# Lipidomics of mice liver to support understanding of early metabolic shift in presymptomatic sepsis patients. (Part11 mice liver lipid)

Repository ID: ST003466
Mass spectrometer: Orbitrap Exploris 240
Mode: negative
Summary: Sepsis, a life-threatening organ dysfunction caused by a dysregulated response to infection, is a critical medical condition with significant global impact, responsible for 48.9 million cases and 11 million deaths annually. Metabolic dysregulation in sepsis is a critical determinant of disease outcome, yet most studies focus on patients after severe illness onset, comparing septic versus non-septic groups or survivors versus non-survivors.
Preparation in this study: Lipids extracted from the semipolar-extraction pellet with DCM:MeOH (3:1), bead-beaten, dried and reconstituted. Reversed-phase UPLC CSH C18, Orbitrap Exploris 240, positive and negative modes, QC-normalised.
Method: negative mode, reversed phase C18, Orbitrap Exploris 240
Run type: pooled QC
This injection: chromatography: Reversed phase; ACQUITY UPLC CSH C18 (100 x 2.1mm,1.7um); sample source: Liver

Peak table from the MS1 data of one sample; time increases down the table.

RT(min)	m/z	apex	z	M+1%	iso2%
5.31	874.998	2.2e5	-	-	-
5.32	771.517	6.4e5	1	47	-
5.32	729.178	6.4e5	1	55	51
5.33	916.532	3.0e5	-	-	-
5.34	271.007	1.7e5	-	-	-
5.35	898.559	8.9e5	1	49	-
5.35	799.140	5.7e5	1	82	-
5.37	249.978	2.6e5	-	-	-
5.37	215.868	1.6e5	-	-	-
5.38	832.099	1.3e6	-	-	-
5.38	834.097	1.1e6	1	51	27
5.38	846.152	1.9e5	-	-	-
5.38	845.076	1.7e5	1	61	99
5.39	956.151	1.1e6	1	82	73
5.39	760.492	3.3e5	1	53	-
5.39	983.050	3.1e5	1	94	101
5.39	1018.020	2.8e5	1	102	-
5.39	741.213	2.8e5	-	-	-
5.39	952.139	2.7e5	-	-	-
5.39	847.154	1.7e5	1	78	42
5.39	829.185	1.5e5	1	80	-
5.40	1007.148	1.1e6	1	92	-
5.40	931.130	1.1e6	1	66	46
5.40	929.132	9.9e5	1	84	-
5.40	785.180	9.6e5	1	65	62
5.40	826.066	8.5e5	1	45	-
5.40	814.041	6.5e5	1	48	57
5.40	1028.049	5.2e5	1	89	106
5.40	1020.018	4.4e5	1	67	58
5.40	939.160	4.0e5	1	64	66
5.40	863.157	3.6e5	1	76	55
5.40	877.150	3.6e5	1	52	23
5.40	827.226	3.6e5	1	73	42
5.40	1419.376	2.6e5	1	129	-
5.40	857.181	2.6e5	1	60	-
5.40	742.213	2.2e5	-	-	-
5.40	982.129	1.9e5	1	79	65
5.40	881.162	1.8e5	1	79	57
5.40	1038.078	1.8e5	1	92	91
5.40	378.918	1.7e5	-	-	-
